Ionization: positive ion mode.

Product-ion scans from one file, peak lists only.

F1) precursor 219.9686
        m/z intensidade
=======================
    168.965         577
     91.050         532
     90.047       10000
     89.039        5142
